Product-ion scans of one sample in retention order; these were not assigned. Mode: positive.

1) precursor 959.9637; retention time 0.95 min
208.964=5
262.008=35
290.949=13
475.044=24
489.806=25
638.151=21
663.297=27
681.968=35
685.772=22
713.951=17
957.952=35
958.038=17
959.976=100

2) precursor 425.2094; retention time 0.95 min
226.200=63
236.909=25
313.209=25
314.214=18
316.961=26
328.918=28
342.196=27
365.217=21
382.211=32
385.112=47
400.961=39
425.211=100

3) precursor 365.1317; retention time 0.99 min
110.977=18
111.994=23
123.077=16
133.971=17
135.878=11
142.084=17
160.836=21
172.115=3
281.742=21
293.938=20
321.174=19
341.239=5
354.210=16
363.231=17
363.288=15
365.136=100

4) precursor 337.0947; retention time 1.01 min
149.009=96
177.110=79
205.195=100
214.991=88
223.100=73
238.243=63
254.994=85
256.057=73
271.277=79
278.042=54
278.238=90
290.977=67
291.082=75
299.213=65
309.893=52
314.052=73
321.267=58
331.229=54
334.064=58
334.897=81
335.130=98
335.232=85

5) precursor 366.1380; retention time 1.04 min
224.840=17
233.013=40
236.165=68
243.106=62
245.801=10
247.091=64
266.116=56
286.004=92
299.916=43
361.348=24
366.137=100

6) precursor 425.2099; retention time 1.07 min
171.065=33
285.230=5
291.150=35
312.804=46
313.097=26
334.955=18
338.180=34
345.247=46
359.221=34
362.764=20
365.202=24
382.145=41
384.218=33
406.199=14
425.205=100

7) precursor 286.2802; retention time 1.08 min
80.946=25
98.103=53
103.073=77
117.089=66
123.119=80
125.094=73
126.099=55
135.121=78
139.113=73
142.160=17
143.099=83
143.116=66
155.177=45
167.139=58
173.161=55
182.165=55
187.179=83
193.993=67
211.819=59
215.064=59
215.200=45
215.208=67
217.024=52
223.142=61
223.210=69
224.211=50
229.113=81
229.218=42
240.225=66
243.227=23
247.107=81
248.247=67
249.164=58
263.004=100

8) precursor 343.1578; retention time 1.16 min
105.034=84
142.997=31
163.075=100
341.280=27

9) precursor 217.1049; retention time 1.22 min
109.993=22
144.919=34
180.003=19
181.137=22
187.027=16
190.978=14
196.915=15
197.008=15
197.029=21
199.948=17
199.974=30
200.946=27
201.014=23
209.033=28
215.058=15
215.087=19
215.129=45
217.105=100

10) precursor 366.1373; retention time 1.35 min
167.950=49
244.103=46
252.094=61
301.151=35
307.844=49
366.138=100

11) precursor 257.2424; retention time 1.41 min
103.073=100
117.095=60
141.021=77
144.003=85
153.922=56
159.137=63
163.899=48
165.978=29
188.169=83
193.118=79
203.099=96
219.972=71
220.214=96
226.802=94
240.161=79
255.029=46

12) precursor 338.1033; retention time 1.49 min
163.121=64
173.012=54
223.047=40
234.882=29
244.990=73
265.000=40
309.315=39
310.882=37
322.238=57
338.105=100

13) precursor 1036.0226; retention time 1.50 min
115.030=28
118.090=32
229.818=30
306.075=37
434.847=26
439.809=22
511.894=21
526.529=24
526.999=39
573.042=38
633.374=5
655.081=27
685.695=24
701.909=15
740.026=11
808.857=25
921.994=26
922.049=43
938.994=31
944.001=100
944.956=30
945.008=41
945.079=27
955.791=11
964.178=13
1016.188=18

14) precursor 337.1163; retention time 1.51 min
162.171=35
292.030=100
334.246=67
335.146=83

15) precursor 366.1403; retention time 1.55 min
81.956=31
172.116=72
244.097=40
266.314=67
266.931=55
281.071=46
286.270=51
301.279=9
319.301=75
341.085=42
342.192=66
356.352=100

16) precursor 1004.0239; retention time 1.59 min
332.843=26
466.008=34
552.261=23
556.286=5
645.063=27
704.971=19
762.826=25
943.999=100

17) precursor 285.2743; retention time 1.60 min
117.093=28
125.095=33
151.059=10
167.139=23
177.163=19
223.062=26
226.850=28
265.016=20
285.277=100

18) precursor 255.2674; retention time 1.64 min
103.075=85
117.087=98
131.988=94
159.136=75
171.151=100
187.177=81
188.019=56
199.892=65
219.208=79

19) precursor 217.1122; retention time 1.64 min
179.107=100
199.940=70

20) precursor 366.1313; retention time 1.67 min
266.139=67
270.936=51
291.238=69
323.225=100
363.770=27

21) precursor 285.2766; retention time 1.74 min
95.083=10
97.102=41
113.096=12
117.071=35
121.096=10
122.108=35
125.095=31
131.105=35
136.120=31
148.160=27
150.944=37
156.945=29
166.054=17
168.141=27
171.145=27
191.179=24
212.141=30
215.035=19
229.209=20
247.235=30
248.219=26
255.229=24
265.251=27
267.175=15
285.274=100

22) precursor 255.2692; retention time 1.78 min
184.958=86
185.918=32
193.085=44
201.197=60
210.974=67
213.916=51
219.211=100
231.923=38
232.026=51
237.221=65
239.147=73
241.047=22
255.267=62

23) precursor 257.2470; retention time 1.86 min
98.072=27
101.060=25
117.094=40
138.979=23
149.133=37
185.923=15
197.021=30
199.920=23
219.028=29
239.948=39
255.070=22
257.247=100

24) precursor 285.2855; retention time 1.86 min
102.013=70
135.121=68
139.108=52
148.994=79
163.148=61
192.855=34
213.183=68
214.195=50
219.190=75
243.236=55
244.996=89
269.003=100
269.036=70
269.229=98
283.116=46
283.263=34

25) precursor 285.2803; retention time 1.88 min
97.061=27
111.088=50
112.122=36
113.060=38
117.093=26
125.135=32
163.154=27
175.073=27
177.177=36
187.168=20
191.172=32
201.186=33
209.254=25
211.891=22
223.930=30
228.159=34
239.165=35
262.898=44
265.266=21
269.255=27
285.281=100

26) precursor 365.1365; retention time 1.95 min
101.971=7
195.092=9
209.981=8
233.006=9
275.919=6
328.802=6
330.251=7
338.304=8
341.871=6
343.677=3
344.013=9
344.297=7
346.665=10
347.310=6
348.929=7
361.049=4
363.245=6
363.318=4
365.132=100

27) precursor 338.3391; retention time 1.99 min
244.993=84
251.100=36
304.316=73
336.133=100
336.242=75

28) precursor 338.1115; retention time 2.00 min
105.022=58
129.034=49
196.014=37
235.960=51
242.864=55
285.230=60
290.868=58
302.721=51
321.288=81
338.112=100

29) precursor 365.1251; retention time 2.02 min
123.119=57
126.837=66
193.979=74
197.871=100
247.085=60
270.242=60
276.015=47
290.763=57
334.151=23
335.145=25
340.669=85
343.179=42
360.014=40
360.849=30
363.128=45
363.276=51

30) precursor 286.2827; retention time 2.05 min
103.075=86
125.102=100
135.117=68
138.129=54
153.128=73
187.231=21
230.102=56
245.255=62
260.863=73
263.008=75
286.286=67

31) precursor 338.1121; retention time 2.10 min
153.096=100
202.875=57
222.011=33
240.923=53
258.246=78
283.934=76
295.202=26
303.109=29
319.995=59
336.137=88

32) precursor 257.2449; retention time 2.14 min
86.960=34
90.969=30
97.057=28
99.081=41
125.976=26
141.130=34
182.856=5
183.165=18
196.148=16
196.803=17
196.901=25
224.017=40
239.156=28
257.242=100

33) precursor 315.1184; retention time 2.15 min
105.065=22
132.100=19
149.062=100
229.062=20
246.110=26
261.870=28
295.191=20
295.301=33
296.208=10
313.192=14
313.231=23

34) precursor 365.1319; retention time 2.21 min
157.129=11
157.147=6
209.998=11
243.094=10
269.209=15
272.051=10
286.283=21
299.182=10
304.056=8
305.202=8
305.254=12
307.250=8
322.260=18
349.078=14
352.257=6
363.015=7
363.181=11
363.284=10
365.136=100

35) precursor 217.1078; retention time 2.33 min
94.914=18
102.017=36
103.039=9
130.982=20
133.053=22
160.034=21
198.151=25
217.105=100

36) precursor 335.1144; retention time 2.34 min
174.030=91
193.160=85
216.008=100
219.931=87
221.086=85
228.770=58
245.998=40
246.938=81
253.094=17
260.937=81
272.340=58
277.177=66
319.276=25
323.712=58
333.315=66

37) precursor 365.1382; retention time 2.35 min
118.073=14
164.149=13
192.207=8
205.081=5
229.997=16
250.737=15
250.816=5
252.169=13
267.036=10
270.986=7
280.994=10
286.203=15
295.082=14
304.268=10
323.315=8
334.981=11
346.932=5
347.218=14
354.758=4
360.902=10
363.208=12
365.135=100

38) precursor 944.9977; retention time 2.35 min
153.964=11
374.708=30
393.398=34
409.822=19
414.274=13
434.039=6
609.653=37
660.641=27
673.972=27
742.807=31
761.019=26
765.605=38
838.140=27
851.085=20
872.857=53
923.724=41
933.453=14
935.040=39
937.757=32
944.989=100

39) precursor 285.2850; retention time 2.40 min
125.086=71
127.035=74
129.134=55
135.121=100
161.129=86
167.061=81
167.986=88
196.053=79
197.032=67
199.094=41
201.180=50
211.865=41
212.994=95
216.201=60
219.208=14
230.217=50
240.936=86
242.994=62
244.972=55
251.163=52
262.950=40
262.976=69
263.001=55
265.255=59
283.180=55
283.260=55

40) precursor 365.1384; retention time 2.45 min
123.011=13
197.080=10
207.081=10
247.048=14
290.865=18
290.929=6
291.880=4
292.105=8
300.712=16
319.148=15
330.096=16
365.139=100

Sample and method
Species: Homo sapiens
Instrument: maXis
This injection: extract: ethanol-water (1:1); method: electrospray ionization (positive), C18 reverse phase, maXis Impact; clinical group: healthy; material: skin swab
Data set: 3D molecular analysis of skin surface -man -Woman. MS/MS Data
